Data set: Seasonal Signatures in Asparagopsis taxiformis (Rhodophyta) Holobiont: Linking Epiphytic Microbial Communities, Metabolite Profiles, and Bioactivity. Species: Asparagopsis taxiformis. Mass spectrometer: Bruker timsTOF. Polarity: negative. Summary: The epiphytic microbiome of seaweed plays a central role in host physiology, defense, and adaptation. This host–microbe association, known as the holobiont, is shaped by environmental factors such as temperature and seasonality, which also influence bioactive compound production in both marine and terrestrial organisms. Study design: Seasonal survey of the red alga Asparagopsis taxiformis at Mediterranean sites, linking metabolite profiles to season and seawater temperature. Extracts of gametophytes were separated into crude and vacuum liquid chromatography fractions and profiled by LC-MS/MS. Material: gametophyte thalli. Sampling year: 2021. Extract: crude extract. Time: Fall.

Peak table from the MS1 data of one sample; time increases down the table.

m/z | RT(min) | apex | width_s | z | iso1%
232.0464 | 0.40 | 3.6e4 | 5 | - | -
174.0407 | 0.40 | 3.1e4 | 5 | - | -
219.0147 | 0.44 | 1.7e5 | 6 | - | -
201.0041 | 0.44 | 7.7e4 | 7 | - | -
173.0567 | 0.44 | 6.8e4 | 6 | - | -
128.0352 | 0.44 | 1.8e4 | 6 | - | -
146.0457 | 0.44 | 1.7e4 | 7 | - | -
155.0462 | 0.44 | 1.6e4 | 9 | - | -
168.0333 | 0.44 | 1.2e4 | 11 | - | -
221.0302 | 0.44 | 1.1e4 | 6 | - | -
117.0191 | 0.44 | 8.9e3 | 7 | - | -
178.9774 | 0.44 | 8.0e3 | 13 | - | -
182.8249 | 0.47 | 9.4e5 | 7 | - | -
253.0930 | 0.47 | 8.4e5 | 15 | - | -
180.8270 | 0.47 | 4.8e5 | 7 | - | -
184.8228 | 0.47 | 4.7e5 | 7 | - | -
141.0168 | 0.47 | 2.6e5 | 7 | - | -
160.9219 | 0.47 | 9.1e4 | 7 | - | -
162.9199 | 0.47 | 8.8e4 | 7 | - | -
388.6391 | 0.47 | 8.4e4 | 5 | - | -
174.9384 | 0.47 | 6.1e4 | 7 | - | -
264.7367 | 0.47 | 5.6e4 | 5 | - | -
386.6412 | 0.47 | 5.6e4 | 5 | - | -
262.7387 | 0.47 | 5.4e4 | 5 | - | -
390.6373 | 0.47 | 5.2e4 | 5 | - | -
160.8430 | 0.47 | 4.6e4 | 5 | - | -
282.7351 | 0.47 | 4.4e4 | 5 | - | -
127.0017 | 0.47 | 4.0e4 | 7 | - | -
223.0201 | 0.47 | 4.0e4 | 5 | - | -
492.5451 | 0.47 | 3.7e4 | 5 | - | -
245.8081 | 0.47 | 3.7e4 | 5 | - | -
490.5472 | 0.47 | 3.6e4 | 5 | - | -
240.7837 | 0.47 | 2.6e4 | 5 | - | -
201.9907 | 0.47 | 2.4e4 | 5 | - | -
266.7345 | 0.47 | 2.4e4 | 5 | - | -
158.8449 | 0.47 | 2.2e4 | 5 | - | -
226.8994 | 0.47 | 2.2e4 | 7 | - | -
242.9253 | 0.47 | 2.1e4 | 5 | - | -
199.9927 | 0.47 | 2.0e4 | 5 | - | -
244.9231 | 0.47 | 2.0e4 | 5 | - | -
